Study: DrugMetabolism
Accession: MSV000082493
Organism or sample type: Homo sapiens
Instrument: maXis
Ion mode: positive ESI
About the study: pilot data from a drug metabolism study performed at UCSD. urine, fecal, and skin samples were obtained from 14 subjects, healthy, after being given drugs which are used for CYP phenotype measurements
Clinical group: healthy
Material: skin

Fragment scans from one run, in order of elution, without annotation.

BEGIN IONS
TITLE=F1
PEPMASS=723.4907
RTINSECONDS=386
175.131 5
383.142 4
439.207 8
495.267 21
496.269 6
551.329 23
552.330 7
607.392 36
608.395 12
663.455 100
664.457 46
665.461 12
685.435 22
686.438 6
END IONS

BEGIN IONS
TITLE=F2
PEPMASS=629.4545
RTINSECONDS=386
81.027 35
84.044 9
101.094 23
115.107 39
117.082 18
133.081 14
157.111 10
173.152 100
214.156 53
233.175 10
243.178 16
272.198 17
306.047 11
349.220 11
369.273 13
371.243 11
387.267 11
430.270 9
456.345 18
619.445 11
627.473 45
627.644 13
END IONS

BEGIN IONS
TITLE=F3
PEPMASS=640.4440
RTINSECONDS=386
81.026 2
117.089 2
135.116 3
173.151 2
175.101 2
175.133 4
214.172 3
272.203 2
283.262 10
311.292 4
347.277 3
353.247 2
407.320 2
559.424 3
622.674 2
637.448 3
637.535 3
637.665 2
638.540 3
638.589 5
638.632 4
640.445 100
END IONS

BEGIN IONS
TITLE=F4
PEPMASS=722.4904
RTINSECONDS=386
439.204 6
495.266 16
496.272 5
551.330 20
552.331 8
607.393 33
608.396 14
663.454 100
664.458 43
665.461 10
685.438 12
END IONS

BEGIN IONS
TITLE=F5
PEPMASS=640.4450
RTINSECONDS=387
109.100 2
115.068 2
117.090 2
159.135 2
166.127 2
169.090 2
195.095 2
214.158 3
283.260 6
330.262 3
371.244 2
407.294 2
517.712 2
564.131 3
633.968 2
637.367 2
637.467 3
637.520 2
638.548 2
638.619 4
638.934 2
640.444 100
END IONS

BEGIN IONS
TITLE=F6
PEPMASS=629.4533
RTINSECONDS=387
81.029 36
115.108 58
116.112 21
117.087 44
133.085 22
173.112 13
173.151 100
174.157 11
175.132 25
185.133 33
214.153 59
231.189 22
233.177 16
243.177 31
272.195 26
289.234 22
301.729 10
369.254 14
387.272 9
545.370 14
627.470 17
629.458 25
END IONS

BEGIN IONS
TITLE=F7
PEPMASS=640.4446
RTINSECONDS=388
101.092 3
117.089 4
173.152 5
177.113 2
231.199 3
233.181 2
283.269 2
284.261 2
311.293 2
312.301 2
407.300 3
483.273 2
545.484 2
598.345 2
605.326 2
606.877 2
637.406 2
637.512 2
637.555 2
638.470 3
638.607 3
640.445 100
END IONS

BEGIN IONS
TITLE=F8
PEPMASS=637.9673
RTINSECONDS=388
99.073 37
115.108 30
117.088 100
151.146 35
175.104 30
175.132 47
215.145 31
232.111 38
252.896 35
283.265 54
311.296 69
325.196 49
385.236 35
399.311 31
411.363 38
618.456 35
621.438 34
629.454 63
635.512 51
635.560 34
636.458 34
637.965 30
END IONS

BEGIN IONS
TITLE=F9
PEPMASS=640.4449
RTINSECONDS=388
117.089 5
167.137 2
173.150 2
185.132 3
199.138 2
214.158 3
233.175 2
243.186 1
283.262 3
291.199 1
291.220 2
311.302 2
407.296 2
543.391 2
601.484 2
637.500 2
637.547 2
637.723 1
637.975 2
638.462 3
638.608 4
640.444 100
END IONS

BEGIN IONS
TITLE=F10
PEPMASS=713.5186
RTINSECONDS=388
81.027 19
101.094 14
117.087 33
128.113 10
158.953 10
159.138 34
161.111 10
171.073 11
175.128 20
177.114 10
178.133 11
190.129 9
217.177 12
233.177 11
275.222 14
710.971 15
711.163 13
711.215 13
711.465 34
711.577 41
711.853 16
713.516 100
END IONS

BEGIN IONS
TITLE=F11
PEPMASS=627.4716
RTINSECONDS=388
81.026 16
115.110 27
117.087 33
173.153 40
175.127 21
185.132 17
201.965 7
214.154 27
233.175 10
243.176 18
272.197 9
301.219 7
307.239 9
347.287 9
369.261 16
429.291 9
503.368 8
624.033 100
625.041 12
625.303 7
625.419 13
627.479 22
END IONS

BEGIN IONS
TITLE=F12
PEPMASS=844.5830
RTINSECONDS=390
89.053 8
99.078 9
101.091 14
117.087 12
157.124 8
175.129 9
186.126 8
215.145 10
261.843 12
294.212 10
302.206 10
407.301 8
485.333 9
754.844 7
827.065 7
841.590 26
841.643 8
842.237 8
842.278 8
842.587 14
843.068 9
844.585 100
END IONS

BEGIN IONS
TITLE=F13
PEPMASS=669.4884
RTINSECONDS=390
87.038 27
108.082 46
115.072 26
117.089 45
137.105 20
151.065 17
157.113 32
159.137 19
166.130 30
175.129 37
217.180 19
233.177 27
233.207 18
339.235 25
403.903 16
505.338 26
507.413 25
509.417 18
653.488 17
666.546 16
667.404 16
667.540 100
END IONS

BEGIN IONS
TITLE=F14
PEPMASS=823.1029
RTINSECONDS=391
87.038 20
99.074 19
101.095 26
115.075 13
115.109 14
117.088 100
137.103 43
157.125 26
166.124 14
173.151 25
175.137 46
195.149 17
204.151 16
207.149 16
233.178 40
262.198 22
291.218 36
329.241 15
818.886 14
819.221 18
819.559 24
819.600 15
END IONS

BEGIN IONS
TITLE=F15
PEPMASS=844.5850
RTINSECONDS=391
99.077 7
115.065 4
117.087 17
159.132 9
175.129 14
176.133 4
204.156 4
217.181 8
229.204 4
233.177 5
234.179 4
262.180 4
447.778 4
563.368 5
795.577 5
841.584 8
841.642 7
841.913 15
842.103 7
842.247 7
842.590 17
844.580 100
END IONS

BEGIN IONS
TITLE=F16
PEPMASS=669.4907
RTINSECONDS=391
101.092 20
117.087 26
133.087 27
159.136 24
175.130 37
177.117 22
194.992 21
204.149 17
233.173 24
260.181 18
272.187 24
291.227 18
309.292 19
333.162 18
339.225 22
447.299 21
507.418 30
508.408 33
622.436 23
666.534 23
667.487 18
667.550 100
END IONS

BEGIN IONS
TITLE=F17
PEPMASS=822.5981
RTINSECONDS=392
99.077 16
101.094 22
108.080 29
115.070 14
117.087 65
137.105 22
157.120 41
159.137 29
173.154 16
175.132 100
195.146 17
204.151 30
233.176 73
234.178 14
262.195 33
273.205 12
291.217 41
349.258 21
407.302 13
483.355 13
818.552 28
818.895 19
END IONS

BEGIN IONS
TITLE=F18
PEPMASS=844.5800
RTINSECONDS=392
101.092 3
117.089 7
175.132 4
183.067 3
215.134 2
236.164 2
244.167 4
291.221 3
302.213 4
371.236 3
486.318 2
545.376 2
622.417 2
737.494 3
750.304 2
784.880 2
841.610 3
841.930 2
842.093 9
842.602 14
842.916 3
844.580 100
END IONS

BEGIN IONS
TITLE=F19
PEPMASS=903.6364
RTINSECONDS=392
117.086 6
159.133 11
175.132 6
195.008 6
198.994 5
225.179 9
233.180 8
243.152 5
332.181 6
352.284 6
372.751 5
382.247 5
433.302 5
545.201 5
703.608 5
705.685 7
707.476 5
830.094 5
899.625 8
900.677 5
901.695 17
903.634 100
END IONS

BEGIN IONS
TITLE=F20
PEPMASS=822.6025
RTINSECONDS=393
87.039 29
99.078 32
101.094 49
108.083 75
115.071 30
117.088 100
137.105 56
157.122 39
159.137 23
166.125 91
173.152 27
175.132 70
176.137 30
215.163 35
233.174 66
262.203 44
291.218 25
349.254 27
425.317 27
818.554 31
818.638 22
819.580 29
END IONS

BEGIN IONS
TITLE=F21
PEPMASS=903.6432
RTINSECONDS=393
159.137 9
165.985 3
217.174 4
227.178 4
233.179 5
291.215 3
291.977 3
300.875 5
309.288 5
350.260 4
368.659 5
433.299 8
475.406 4
573.725 5
601.490 4
845.079 8
899.685 4
900.291 6
900.674 3
901.627 5
901.700 9
903.638 100
END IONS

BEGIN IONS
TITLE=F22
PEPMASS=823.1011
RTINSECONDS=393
99.076 20
101.093 28
108.083 28
115.072 28
117.088 73
137.103 26
157.120 27
159.132 13
166.127 19
173.151 17
175.131 100
195.145 20
204.153 30
231.158 14
233.174 59
262.199 28
291.215 33
320.240 15
349.256 14
407.303 12
425.314 15
657.479 11
END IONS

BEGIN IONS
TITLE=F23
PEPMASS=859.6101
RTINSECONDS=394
89.057 4
101.090 4
110.066 3
137.109 5
175.130 4
186.126 6
227.243 3
233.173 7
293.200 3
302.210 4
390.242 3
435.323 4
448.312 3
503.385 3
855.672 6
855.739 3
856.536 4
856.646 6
857.551 5
857.675 26
857.744 3
859.613 100
END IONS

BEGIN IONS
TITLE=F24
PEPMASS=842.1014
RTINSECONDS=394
99.076 27
115.076 31
117.089 51
135.115 23
159.137 51
175.133 64
207.146 31
215.149 21
217.169 27
233.172 21
254.181 23
267.849 21
273.190 19
349.255 23
365.144 25
563.365 36
621.437 20
677.500 21
809.313 21
838.599 20
839.662 51
842.099 100
END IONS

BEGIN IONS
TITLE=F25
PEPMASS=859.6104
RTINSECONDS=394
101.094 4
117.089 7
159.137 3
175.133 10
208.098 3
215.148 4
253.134 3
309.287 7
331.214 3
445.285 4
505.341 7
517.391 3
603.409 3
621.419 3
744.070 3
855.646 7
856.632 5
856.862 3
857.592 4
857.670 12
857.784 3
859.611 100
END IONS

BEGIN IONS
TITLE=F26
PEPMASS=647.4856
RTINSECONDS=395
81.026 6
99.076 12
101.084 6
115.107 20
116.108 7
117.087 18
129.098 6
159.135 8
166.118 6
168.148 6
173.121 11
173.152 11
175.135 12
176.137 6
186.145 7
283.266 11
337.106 100
338.110 19
347.259 7
604.475 6
645.472 16
647.482 6
END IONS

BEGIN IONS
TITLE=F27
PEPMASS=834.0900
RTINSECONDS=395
99.076 30
101.092 50
115.072 21
117.087 42
175.132 36
186.124 100
215.144 69
233.177 30
244.167 70
273.188 35
291.218 28
293.201 23
302.207 62
331.225 31
389.265 43
447.291 33
505.332 40
621.414 30
679.463 41
737.499 29
795.537 31
830.057 25
END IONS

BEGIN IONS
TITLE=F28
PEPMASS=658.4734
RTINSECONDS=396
81.026 41
115.074 13
115.108 42
116.113 15
117.088 29
173.149 100
175.130 19
185.134 27
214.154 69
231.196 18
233.175 18
233.196 18
243.177 39
270.224 15
272.202 30
272.704 18
301.217 33
371.241 22
411.361 22
487.319 14
495.259 16
607.386 24
END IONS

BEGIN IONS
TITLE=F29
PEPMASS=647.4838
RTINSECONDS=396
97.061 8
101.093 15
108.083 13
115.070 8
115.109 40
117.086 64
159.136 19
173.153 58
175.130 52
178.131 9
215.144 8
217.177 8
231.200 11
233.178 21
273.209 8
291.215 13
295.204 8
318.214 7
337.105 100
407.305 9
645.480 11
645.547 12
END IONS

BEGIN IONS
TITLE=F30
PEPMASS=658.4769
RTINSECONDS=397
81.028 39
115.110 61
117.088 52
159.145 10
173.151 100
174.154 12
175.135 20
185.133 51
199.127 8
214.155 51
217.179 11
231.192 14
233.177 17
243.176 25
255.149 13
301.221 17
371.243 9
445.319 9
495.267 11
551.323 9
607.389 9
655.629 9
END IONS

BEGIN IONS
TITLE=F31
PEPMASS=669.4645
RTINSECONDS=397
108.084 3
117.087 5
159.138 3
173.149 3
175.130 2
185.130 4
214.148 3
233.179 5
244.161 2
309.278 3
339.229 3
340.231 2
372.249 2
391.306 2
401.225 2
507.419 6
625.019 2
667.001 3
667.077 3
667.485 5
667.545 9
669.465 100
END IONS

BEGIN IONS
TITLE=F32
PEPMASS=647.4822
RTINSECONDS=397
99.078 7
101.090 8
108.080 6
115.073 16
115.109 35
117.088 81
137.049 7
160.144 6
173.151 38
175.132 40
205.030 6
208.197 6
215.162 5
217.180 8
231.194 6
233.173 13
283.261 7
337.103 100
338.130 9
387.223 5
488.363 6
645.481 8
END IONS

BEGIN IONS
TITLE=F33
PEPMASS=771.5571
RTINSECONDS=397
117.088 6
159.133 4
175.133 8
178.999 10
181.000 5
187.138 3
194.995 5
206.143 4
233.170 7
281.091 4
302.205 6
318.211 4
324.720 3
345.279 3
506.327 3
701.410 3
768.597 4
769.340 3
769.506 6
769.615 42
769.672 57
771.561 100
END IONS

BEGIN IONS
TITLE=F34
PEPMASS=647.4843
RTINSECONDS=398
81.024 7
87.073 8
97.097 9
101.092 10
102.102 8
115.073 19
115.108 29
117.089 58
159.133 8
162.119 7
173.149 22
174.120 9
175.130 34
217.173 10
231.199 7
232.192 10
233.174 38
234.180 9
337.104 100
338.110 20
339.111 7
647.489 7
END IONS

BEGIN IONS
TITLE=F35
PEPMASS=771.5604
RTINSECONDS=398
81.027 4
101.090 6
115.073 5
159.132 4
166.127 4
195.803 6
213.005 4
227.200 11
233.178 4
267.091 7
281.108 4
291.214 5
389.253 5
738.269 6
767.585 6
768.552 4
768.601 9
769.445 5
769.505 10
769.617 56
769.673 44
771.558 100
END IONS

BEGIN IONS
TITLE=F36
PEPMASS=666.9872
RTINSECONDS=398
81.025 23
108.084 22
115.110 34
117.087 33
173.152 19
214.155 18
339.229 56
439.234 25
495.269 100
496.270 38
496.302 23
507.419 20
551.326 90
552.333 46
581.452 19
607.391 42
608.397 37
619.395 20
663.453 90
663.512 23
664.449 52
666.992 28
END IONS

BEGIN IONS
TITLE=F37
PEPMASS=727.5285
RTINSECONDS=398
99.071 5
101.091 10
133.087 5
159.138 9
174.147 5
331.215 6
608.396 6
664.455 9
665.464 11
685.430 15
685.504 6
686.438 10
708.576 6
724.513 8
724.563 6
724.600 11
724.988 6
725.499 10
725.544 9
725.587 19
725.830 15
727.531 100
END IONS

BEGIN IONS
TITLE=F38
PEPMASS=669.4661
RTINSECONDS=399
89.056 4
115.104 4
117.087 12
133.088 3
147.115 3
173.152 3
175.129 3
233.178 3
243.168 4
244.169 4
310.287 3
339.228 4
340.235 3
507.415 7
643.586 3
644.584 3
653.499 5
666.492 3
667.101 3
667.489 4
667.552 11
669.466 100
END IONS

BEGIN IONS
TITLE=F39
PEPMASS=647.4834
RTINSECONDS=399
101.091 11
115.072 10
115.109 55
116.111 8
117.088 99
159.137 9
173.150 36
175.132 72
178.993 9
203.141 14
203.162 14
211.096 9
215.144 11
233.177 29
234.177 10
236.157 9
289.203 10
291.219 8
337.105 100
338.106 22
349.259 13
645.440 14
END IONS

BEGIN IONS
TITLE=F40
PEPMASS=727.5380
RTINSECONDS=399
108.083 6
117.088 6
133.082 7
157.121 6
159.144 10
167.137 5
175.131 6
217.176 9
233.174 6
265.190 6
487.868 6
664.456 16
685.436 12
686.434 6
723.588 10
724.585 20
725.377 8
725.467 6
725.490 6
725.583 28
725.820 8
727.529 100
END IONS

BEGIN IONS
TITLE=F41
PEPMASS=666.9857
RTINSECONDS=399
117.087 45
159.145 28
161.141 23
175.132 24
204.148 29
233.177 22
243.181 36
340.204 25
351.118 29
365.142 25
495.244 37
495.256 36
497.273 27
507.413 100
551.326 64
552.333 55
607.393 98
608.385 56
663.449 75
663.493 23
664.467 97
665.483 24
END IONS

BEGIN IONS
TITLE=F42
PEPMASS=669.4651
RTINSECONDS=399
81.030 3
99.073 3
115.110 3
117.089 6
137.114 2
174.153 2
175.129 2
219.154 3
233.177 4
251.063 2
272.201 2
339.228 2
340.237 3
365.140 4
377.322 2
507.416 2
655.019 2
666.443 2
666.986 5
667.487 8
667.541 16
669.466 100
END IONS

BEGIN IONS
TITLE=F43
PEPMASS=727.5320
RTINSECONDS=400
117.086 7
133.084 4
175.135 4
177.110 3
207.149 4
213.114 3
227.202 6
233.175 7
349.281 3
372.241 5
485.271 4
609.397 4
663.446 4
664.447 12
685.432 5
708.570 5
716.884 4
723.588 5
724.590 9
725.573 8
725.618 5
727.531 100
END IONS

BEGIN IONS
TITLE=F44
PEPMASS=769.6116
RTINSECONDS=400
107.067 6
117.087 25
125.102 5
158.131 5
164.987 9
166.122 5
175.135 6
177.110 7
197.009 6
215.138 5
217.178 7
224.169 8
265.193 5
267.081 6
294.213 6
435.265 5
456.833 5
668.279 5
750.686 5
766.422 6
767.613 26
769.619 100
END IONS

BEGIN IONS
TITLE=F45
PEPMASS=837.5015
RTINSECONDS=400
99.076 8
108.084 9
117.089 15
133.083 17
146.111 8
159.136 19
173.075 15
175.134 25
186.133 10
217.193 8
227.197 9
233.174 8
236.152 6
244.162 7
309.278 12
331.219 7
834.563 9
834.699 26
835.070 6
835.541 7
835.700 8
837.500 100
END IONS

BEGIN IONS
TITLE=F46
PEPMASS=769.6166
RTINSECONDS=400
79.064 7
87.040 4
101.093 4
117.089 15
137.104 6
175.129 10
197.014 4
213.006 6
228.997 5
278.339 7
343.200 4
411.366 6
662.964 4
717.412 5
748.531 4
765.849 4
766.481 6
766.547 9
767.515 7
767.602 16
768.035 5
769.617 100
END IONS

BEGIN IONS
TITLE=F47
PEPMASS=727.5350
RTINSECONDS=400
108.081 16
137.058 10
159.135 41
175.131 13
215.154 15
227.202 21
262.255 10
337.113 11
340.208 11
496.269 11
546.521 14
608.398 15
664.459 21
665.457 17
685.421 19
708.569 17
723.584 13
724.579 28
725.515 16
725.592 21
725.835 15
727.541 100
END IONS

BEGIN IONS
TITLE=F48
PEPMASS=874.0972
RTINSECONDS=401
99.079 9
117.084 13
157.121 13
159.136 35
175.123 13
178.132 9
195.149 9
210.097 10
217.171 9
225.176 13
227.202 10
233.171 15
309.276 17
448.315 8
563.411 9
622.420 10
870.683 11
871.138 13
871.629 24
872.138 9
872.592 32
874.101 100
END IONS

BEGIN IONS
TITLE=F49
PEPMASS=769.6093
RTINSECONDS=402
101.093 4
175.131 10
179.999 5
186.122 4
197.007 6
199.178 3
207.139 3
213.005 7
217.175 6
233.177 6
234.837 4
283.264 4
284.276 5
436.279 5
538.282 4
669.871 3
680.461 4
701.055 4
765.588 4
766.575 6
767.598 10
769.614 100
END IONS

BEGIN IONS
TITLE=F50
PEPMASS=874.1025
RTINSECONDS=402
81.027 5
89.054 4
101.094 6
115.070 4
117.088 12
157.097 6
157.119 5
159.135 11
207.149 6
217.180 9
313.202 5
448.299 5
621.422 6
869.655 5
870.618 5
870.676 5
871.126 4
871.645 11
871.698 6
872.127 5
872.596 34
874.104 100
END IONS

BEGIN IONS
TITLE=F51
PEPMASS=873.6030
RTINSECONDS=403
117.088 3
157.123 3
175.100 2
175.134 5
186.123 3
215.140 3
221.038 2
233.176 5
309.280 4
313.202 5
381.261 3
439.035 3
441.982 3
661.442 3
818.928 2
869.315 3
869.630 3
869.675 6
871.134 6
871.621 11
871.676 6
873.602 100
END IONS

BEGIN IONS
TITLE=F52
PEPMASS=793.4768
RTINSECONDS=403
81.026 14
101.091 13
108.082 21
115.071 22
116.073 11
157.115 21
159.133 39
207.144 19
227.197 24
244.177 11
262.195 12
309.234 14
309.277 19
331.233 13
627.583 12
760.012 12
789.670 20
789.902 15
790.620 14
791.522 20
791.580 15
793.475 100
END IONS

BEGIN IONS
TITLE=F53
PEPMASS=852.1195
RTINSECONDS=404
99.077 20
101.092 34
108.085 27
115.072 27
117.089 54
137.105 45
157.121 22
159.137 22
173.120 12
175.131 100
176.135 11
195.147 14
204.154 63
224.172 13
233.173 79
262.198 26
291.216 69
331.237 12
349.262 20
407.298 20
425.315 14
599.437 11
END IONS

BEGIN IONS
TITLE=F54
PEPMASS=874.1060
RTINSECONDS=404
117.089 6
159.134 7
175.133 5
176.145 3
178.123 3
186.121 5
217.105 4
294.210 3
351.237 3
389.266 4
447.319 3
496.836 3
563.398 3
679.466 5
737.508 3
870.668 3
871.118 6
871.623 11
871.688 3
872.130 7
872.595 15
874.106 100
END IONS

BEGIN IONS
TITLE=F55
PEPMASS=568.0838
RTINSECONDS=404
76.034 11
87.040 14
99.078 8
108.086 14
111.013 8
117.086 22
137.104 18
195.148 13
233.153 10
281.298 13
282.272 10
299.301 11
312.330 10
327.339 9
411.359 100
412.366 16
483.335 11
550.517 11
551.525 9
565.266 11
565.494 12
565.586 23
END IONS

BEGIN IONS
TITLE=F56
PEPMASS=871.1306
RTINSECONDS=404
99.077 32
117.086 61
157.082 32
159.137 100
175.126 97
186.115 37
202.070 32
217.174 59
225.170 41
299.723 34
371.249 42
389.276 45
505.331 39
520.797 34
594.041 36
673.458 39
679.462 42
712.591 34
866.916 33
867.605 66
868.616 64
871.126 74
END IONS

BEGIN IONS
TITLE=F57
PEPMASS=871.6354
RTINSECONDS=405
101.103 25
117.085 38
133.082 31
160.147 28
177.116 23
206.141 27
233.174 32
252.150 26
273.183 26
291.212 26
302.206 33
351.269 26
363.931 26
621.419 37
679.448 33
737.497 68
835.565 33
867.602 54
867.710 28
868.633 49
869.672 46
871.628 100
END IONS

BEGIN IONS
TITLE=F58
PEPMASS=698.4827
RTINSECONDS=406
115.073 9
117.085 14
117.980 8
158.122 11
159.135 19
175.135 16
177.115 8
207.145 11
209.153 8
228.813 8
236.167 13
267.171 11
273.175 8
337.104 8
384.191 8
417.235 8
420.303 8
679.462 11
695.544 8
696.424 10
696.511 14
698.492 100
END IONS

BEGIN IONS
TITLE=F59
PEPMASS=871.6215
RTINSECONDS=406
133.086 36
157.098 29
157.126 21
159.141 57
175.128 56
175.148 28
186.126 50
207.149 46
218.188 22
233.176 32
331.731 32
344.899 21
375.920 22
621.447 34
679.464 34
737.516 33
742.435 22
867.602 38
868.557 53
869.325 22
869.665 48
871.619 100
END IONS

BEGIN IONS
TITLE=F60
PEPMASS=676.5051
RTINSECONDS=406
108.078 8
115.110 15
117.087 16
159.130 8
161.115 5
173.150 14
174.156 5
175.130 17
214.151 6
217.159 6
221.139 8
233.180 13
294.952 5
329.203 6
337.106 56
338.104 6
365.136 100
366.146 9
580.545 5
656.119 5
657.627 6
673.640 10
END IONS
